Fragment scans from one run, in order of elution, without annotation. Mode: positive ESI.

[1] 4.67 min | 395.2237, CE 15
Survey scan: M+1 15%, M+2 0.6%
strong (>30%): 379.1439 356.4082 349.1676 326.0059 294.8400 285.7890 277.8154 274.8356 266.8302 264.8738 247.8398 247.8250 235.8367 233.9018 227.7958 208.0378 205.8428 133.0894 73.0073
medium (5-30%): 392.8222 389.9780 388.6974 384.7419 380.3503 375.1966 338.2408 323.7360 321.8473 236.8409 236.0528 235.0834 181.9450 155.9867 100.9291 90.0657 89.0633

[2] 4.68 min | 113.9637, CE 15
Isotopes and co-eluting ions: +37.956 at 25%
strong (>30%): 78.0468

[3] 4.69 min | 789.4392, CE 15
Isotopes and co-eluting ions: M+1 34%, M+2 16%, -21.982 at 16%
strong (>30%): 789.4400
weak (<5%): 760.6462 711.9931 704.3364 682.5587 640.7584 635.2611 612.9485 541.6946 479.1093 468.8191 451.3240 423.8291 416.2842 355.0159 349.1759 348.7007 301.1397 234.9661 76.0739 62.0802

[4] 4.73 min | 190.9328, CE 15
strong (>30%): 154.9700
medium (5-30%): 135.0428
weak (<5%): 177.0922 175.9234 169.9562 155.0213 135.0917 134.8938 133.9813 132.9082 111.9701 110.0109 107.9593 107.0483 68.9423

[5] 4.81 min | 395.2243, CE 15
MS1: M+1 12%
strong (>30%): 392.7679 389.7890 386.1379 384.4028 373.7242 371.2708 368.0987 367.8076 359.3650 321.9182 320.8130 316.1858 313.2914 302.2165 283.1319 283.1234 267.8736 250.1142 249.8358 244.0336 236.8056 230.9207 223.1237 174.1102 170.0021 144.8872 134.0876 126.8668 122.9864 113.9770 89.0595
medium (5-30%): 326.9993 297.8007 233.9420 170.0417 155.8591

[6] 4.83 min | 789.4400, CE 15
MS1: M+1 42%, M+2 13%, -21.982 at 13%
strong (>30%): 789.4380
medium (5-30%): 765.9529 739.5491 723.2186 702.6369 696.7108 643.5771 638.7089 638.6857 634.7431 633.6864 622.9560 494.9366 409.9334 380.1496 330.1735 313.8495 212.8911 144.0607
weak (<5%): 762.6182 686.0422 651.9302 645.7738 566.7851 560.9260 544.8221 483.5902 456.6952 456.3981 431.1738 395.8571 354.0564 277.1406 245.8431 201.1020 126.0499

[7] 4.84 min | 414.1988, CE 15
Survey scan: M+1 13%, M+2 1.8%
strong (>30%): 356.7633 355.8030 339.8321 329.8320 316.7742 311.8409 311.8342 311.0006 308.8618 298.7898 293.8252 283.8173 282.2957 275.2870 269.8496 268.1244 265.8064 256.3117 249.8309 231.8791 230.9680 172.0771 171.0750 159.0872
medium (5-30%): 391.1697 318.0499 312.2101 304.8187 286.3364 278.0230 253.8564 247.8074 238.9629 205.1737 170.0635 161.0591

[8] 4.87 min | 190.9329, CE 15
strong (>30%): 189.0524 174.8547 171.9404 162.0441 157.8106 135.0459 135.0404 132.9049 107.0506 105.9591 105.0694 77.1044
medium (5-30%): 150.9146 114.9103

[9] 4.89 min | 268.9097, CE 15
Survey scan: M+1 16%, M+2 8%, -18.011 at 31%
strong (>30%): 259.8399 248.8265 203.8000 194.9061 190.0791 184.8900 170.0506 167.0862 163.9265 159.0975 156.0898 153.0932 149.9068 149.0304 148.9202 147.9095 138.9380 133.9034 132.9033 117.0707 102.9835 76.0321
medium (5-30%): 226.9247 176.8981 170.8745 160.8917 158.9796 157.8780 152.0620 151.9137 133.9075 128.8718 122.9732 99.0065 96.9832 53.9384

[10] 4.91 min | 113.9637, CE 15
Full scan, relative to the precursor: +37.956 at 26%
strong (>30%): 109.9555 107.9549 103.1326 90.9946 90.9078 89.1128 71.9709
medium (5-30%): 110.0834 100.0490 96.9999 96.9054 78.9402 69.9366 69.0689 66.0862 58.9630

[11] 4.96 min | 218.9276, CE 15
strong (>30%): 205.1815 194.0826 160.9223 155.9514 152.0559 142.0677 125.0265 120.9529
medium (5-30%): 217.0851 179.2099 174.0793 159.8876 149.9040 138.9612 133.9130 132.9008 118.9204 111.8914 72.1035

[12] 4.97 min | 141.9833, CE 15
strong (>30%): 102.0140 100.9529

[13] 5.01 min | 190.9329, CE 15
strong (>30%): 177.0654 135.0454 132.9043 119.0488 107.0462 80.9902
medium (5-30%): 111.9671 107.0506 105.9643 74.9369

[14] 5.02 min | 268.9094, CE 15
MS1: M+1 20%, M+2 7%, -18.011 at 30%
strong (>30%): 228.8889 212.8761 210.8863 210.8784 209.0296 196.9900 195.0347 193.0533 192.8714 189.1148 187.8810 186.9255 183.0671 182.0838 169.0136 167.8741 166.0787 160.8773 159.1135 157.8895 157.0997 155.8599 149.9036 148.9204 142.9793 141.0726 139.8966 139.8661 138.0134 132.9285 124.8799 122.0193 117.0731 115.0541 107.0837 95.0473

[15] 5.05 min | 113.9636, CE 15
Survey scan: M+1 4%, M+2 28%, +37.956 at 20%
strong (>30%): 94.9698 90.8755 85.8646 51.9360
medium (5-30%): 68.9523

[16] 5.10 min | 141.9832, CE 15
strong (>30%): 130.0754 100.9532 89.4453 58.1153

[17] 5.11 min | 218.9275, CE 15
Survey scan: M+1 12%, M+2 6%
strong (>30%): 138.9624 128.0625 120.9561 117.9342
medium (5-30%): 217.0870 178.0768 151.9218 139.0579 133.9144 118.9224 114.9146 98.9310 94.9408

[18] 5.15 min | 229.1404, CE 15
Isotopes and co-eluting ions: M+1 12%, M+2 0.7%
strong (>30%): 132.9037
medium (5-30%): 214.8270 185.9452 173.0758 172.9224 169.1197 169.1020 168.9208 155.0520 150.9149 149.9064 146.9188 127.9935 123.9239 111.9087 109.0138 106.0653
weak (<5%): 167.9153 153.9690 148.9371 148.9095 142.8697 130.8987 77.0382 72.9367

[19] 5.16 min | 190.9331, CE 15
strong (>30%): 167.0825 135.0475 131.0028
medium (5-30%): 173.0734 152.9099 150.9162 149.0905 149.0457 134.1460 133.9039 132.9052 131.8955 83.9296

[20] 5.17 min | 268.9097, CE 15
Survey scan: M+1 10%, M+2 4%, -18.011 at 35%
strong (>30%): 239.0216 237.1016 236.1582 216.9370 214.0109 186.1085 167.9196 166.9353 161.0705 156.8906 150.9048 146.1040 136.0613 135.8753 132.9033 129.0712 123.8711 114.9681
medium (5-30%): 230.9532 230.8841 214.8465 209.1315 198.9319 192.8751 174.9010 173.8706 155.8592 151.1387 149.9029 148.9192 145.9116 138.0220 134.9126 102.0284 98.0201 84.9590

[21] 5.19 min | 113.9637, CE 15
strong (>30%): 93.0740 91.9869 83.0943 72.0921 67.0530 67.0224 58.9500
medium (5-30%): 108.9795 102.1337 95.0355 74.9090 67.9417

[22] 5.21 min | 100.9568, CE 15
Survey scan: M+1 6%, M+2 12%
strong (>30%): 96.0731 72.0544

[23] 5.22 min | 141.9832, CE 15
strong (>30%): 107.9349 107.9026 104.0620 100.9576 84.0838

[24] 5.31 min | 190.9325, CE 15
strong (>30%): 165.0730 150.9159 134.0693 133.9077 132.9059 129.9019 122.9674 87.9698
medium (5-30%): 109.9592

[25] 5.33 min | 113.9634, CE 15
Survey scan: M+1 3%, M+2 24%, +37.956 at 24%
strong (>30%): 106.0330 104.1407 95.8554 93.9525 90.0020 89.8682 87.9305 81.0651 62.9363 59.9333 57.9088 51.9029

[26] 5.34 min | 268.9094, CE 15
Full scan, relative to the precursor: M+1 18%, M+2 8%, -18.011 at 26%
strong (>30%): 266.8345 228.1286 227.0589 216.9748 215.1797 214.0046 210.8823 208.0866 204.8331 194.9093 164.0213 155.8568 153.8649 149.9064 130.9077 126.0489
medium (5-30%): 264.0687 248.8261 214.8310 213.0769 209.8786 204.0277 198.9246 192.8840 192.8681 192.0935 185.8863 185.8817 183.1387 182.8654 164.9180 161.8845 135.8721 131.0859 123.8674 117.0564

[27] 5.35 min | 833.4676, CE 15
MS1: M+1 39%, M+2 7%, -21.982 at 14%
strong (>30%): 833.4656
weak (<5%): 797.3560 779.7057 777.6238 766.2162 756.5271 729.6626 707.5348 691.4106 667.2958 665.0115 644.0939 640.0179 621.6241 569.0400 568.7408 561.7452 557.7131 545.8222 520.8552 424.6555 323.0638 260.8633

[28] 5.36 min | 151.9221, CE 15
strong (>30%): 128.0572 72.9382 71.9381

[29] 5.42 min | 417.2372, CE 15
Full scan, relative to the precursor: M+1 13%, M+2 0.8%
strong (>30%): 400.9857 379.8333 357.8377 338.7715 333.7113 311.8379 309.1537 294.7903 251.1763 164.9055 153.0479 139.9793
medium (5-30%): 375.1880 371.1810 352.0363 343.7688 333.9887 333.7815 305.1548 299.1744 294.8361 291.7893 288.0179 279.8654 267.8486 254.8699 254.0605 254.0360 249.8342 246.0419 214.8624 200.0940 181.9509 168.1035 146.9342 113.1072

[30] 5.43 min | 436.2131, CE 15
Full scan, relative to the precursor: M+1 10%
strong (>30%): 422.1034 419.8654 393.1828 380.7121 379.8529 368.8053 360.7916 359.8044 350.0861 348.8308 340.8340 338.7977 334.0089 330.0479 324.2618 293.8341 288.7552 271.7877 269.7906 265.1907 264.8951 261.1832 257.1133 251.0113 250.8282 248.8276 240.8059 224.8034 212.1460 211.0131 188.8637 187.0779 151.9827 145.0995 138.1006 88.9540

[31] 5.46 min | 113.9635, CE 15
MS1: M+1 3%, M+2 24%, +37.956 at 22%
strong (>30%): 110.8441 108.9654 104.9862 99.8538 88.9198 74.0112 73.0156 63.9867 58.8899

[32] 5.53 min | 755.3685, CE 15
strong (>30%): 750.9166 720.3120 709.2743 667.6593 636.4611 636.3576 636.0268 632.6321 617.0444 615.3179 603.3692 578.5223 573.5845 554.8015 524.2747 506.6883 490.7032 486.3913 483.7333 457.2188 440.2000 430.2013 374.9353 371.8658 330.9481 261.1555 231.0993 221.0747 218.9919 203.0631 193.0046 169.0572 158.0901 153.0634 131.0828 110.0694

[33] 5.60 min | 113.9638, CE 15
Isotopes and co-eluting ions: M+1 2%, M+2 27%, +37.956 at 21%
strong (>30%): 68.0022 67.0292 59.9641 54.0147 52.9984
medium (5-30%): 97.8888 63.0942

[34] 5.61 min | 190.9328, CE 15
strong (>30%): 135.0433 132.9054 116.9318 107.0496
medium (5-30%): 150.9135 148.9250 117.0714 112.9549 102.9414 84.9597 67.8937

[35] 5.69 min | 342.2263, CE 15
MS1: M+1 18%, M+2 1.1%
strong (>30%): 342.2280 316.9942 308.3836 306.3166 301.0730 296.1624 284.8277 279.1031 265.8237 265.1193 244.8161 235.8532 234.0791 221.1317 217.8393 217.0568 209.8774 174.9974 161.1024 160.9753 156.8636 112.9212 108.9669 97.9303
medium (5-30%): 227.8272 201.8865 182.8759 182.0228 156.8898 140.0672 130.0658

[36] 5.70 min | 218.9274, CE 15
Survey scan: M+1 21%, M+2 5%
strong (>30%): 217.0903 206.1555 205.0932 205.0867 201.1649 195.0406 189.0710 172.0885 169.9336 165.0685 160.0846 156.9737 151.9242 151.9194 140.9481 136.9315 135.0799 133.9793 133.0771 118.9197 116.0590 97.9649 95.0596
medium (5-30%): 201.0726 157.8937 77.0369

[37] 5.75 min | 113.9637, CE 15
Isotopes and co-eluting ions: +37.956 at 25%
strong (>30%): 68.8271

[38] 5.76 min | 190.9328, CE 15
strong (>30%): 148.9202 142.0963 133.9839 133.8524 116.9312 107.9766 77.0390

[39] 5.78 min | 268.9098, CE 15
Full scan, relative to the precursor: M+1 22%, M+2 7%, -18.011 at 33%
strong (>30%): 261.8326 253.1897 216.9320 212.8763 209.8745 209.8678 208.9417 204.9923 196.8837 190.0379 182.9359 180.8765 177.8762 174.9032 171.1181 168.0693 151.8679 150.9160 145.9123 143.0470 139.0543 136.0110 132.0751 126.0525 124.9702 70.9442
medium (5-30%): 212.8686 166.9325 148.0751 141.0117

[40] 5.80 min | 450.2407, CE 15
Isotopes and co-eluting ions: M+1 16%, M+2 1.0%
strong (>30%): 450.2410
weak (<5%): 432.7032 422.8895 413.4329 407.2818 405.8527 397.0974 395.9529 385.9438 383.3821 379.6890 359.9805 334.3808 329.8456 329.0904 324.6807 307.8805 307.0025 275.1240 272.1762 271.1522 264.3122 255.8166 237.2383 237.0654 232.1139 221.9507 211.1960 199.0910 195.0789 176.8692 158.0950 153.1185 112.8412 64.0212 53.9753

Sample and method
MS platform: Waters SYNAPT G2-S
